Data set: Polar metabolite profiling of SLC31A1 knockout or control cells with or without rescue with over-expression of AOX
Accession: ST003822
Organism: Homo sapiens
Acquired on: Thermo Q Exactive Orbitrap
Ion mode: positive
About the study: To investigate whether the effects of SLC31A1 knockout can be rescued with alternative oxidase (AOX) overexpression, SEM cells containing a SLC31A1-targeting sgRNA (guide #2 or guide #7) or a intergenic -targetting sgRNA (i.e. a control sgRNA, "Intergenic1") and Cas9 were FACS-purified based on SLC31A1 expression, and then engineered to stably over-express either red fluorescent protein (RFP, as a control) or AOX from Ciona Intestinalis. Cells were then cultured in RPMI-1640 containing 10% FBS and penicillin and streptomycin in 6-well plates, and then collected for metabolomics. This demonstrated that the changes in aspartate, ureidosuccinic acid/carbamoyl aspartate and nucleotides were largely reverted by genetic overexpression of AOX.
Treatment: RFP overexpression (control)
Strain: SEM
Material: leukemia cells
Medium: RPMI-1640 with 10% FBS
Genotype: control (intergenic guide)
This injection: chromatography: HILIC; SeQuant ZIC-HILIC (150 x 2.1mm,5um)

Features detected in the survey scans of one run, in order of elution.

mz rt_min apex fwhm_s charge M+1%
423.016 12.21 6.3e4 15 - -
578.135 12.21 5.1e4 21 - -
409.058 12.21 3.8e4 32 - -
501.028 12.21 3.7e4 15 - -
393.065 12.21 2.8e4 46 - -
343.026 12.21 2.6e4 9 - -
512.124 12.21 2.4e4 18 - -
467.101 12.21 2.4e4 21 - -
499.093 12.21 2.3e4 8 - -
462.035 12.23 6.0e4 20 - -
468.097 12.23 5.8e4 57 - -
560.123 12.23 5.6e4 18 - -
519.097 12.23 3.4e4 72 - -
430.117 12.23 3.0e4 23 - -
530.115 12.23 2.6e4 12 - -
571.111 12.23 2.3e4 9 - -
321.044 12.26 3.5e4 38 - -
367.049 12.26 3.3e4 18 - -
830.753 12.26 2.5e4 20 - -
199.169 12.26 2.2e4 11 - -
433.059 12.31 5.7e4 48 - -
531.098 12.31 3.5e4 80 - -
386.108 12.31 2.7e4 38 - -
680.473 12.31 2.2e4 66 - -
189.160 12.34 1.6e5 20 - -
397.086 12.34 1.1e5 26 - -
621.314 12.34 4.5e4 14 - -
396.091 12.34 3.5e4 25 - -
429.023 12.34 3.1e4 15 - -
402.043 12.34 3.0e4 31 - -
612.136 12.34 2.8e4 77 - -
473.052 12.34 2.8e4 75 - -
493.058 12.34 2.3e4 9 - -
424.100 12.36 1.0e5 14 - -
601.123 12.36 6.7e4 25 - -
450.086 12.36 4.6e4 28 - -
623.102 12.36 2.7e4 32 - -
119.090 12.36 2.5e4 20 - -
380.061 12.36 2.5e4 14 - -
232.081 12.36 2.1e4 22 - -
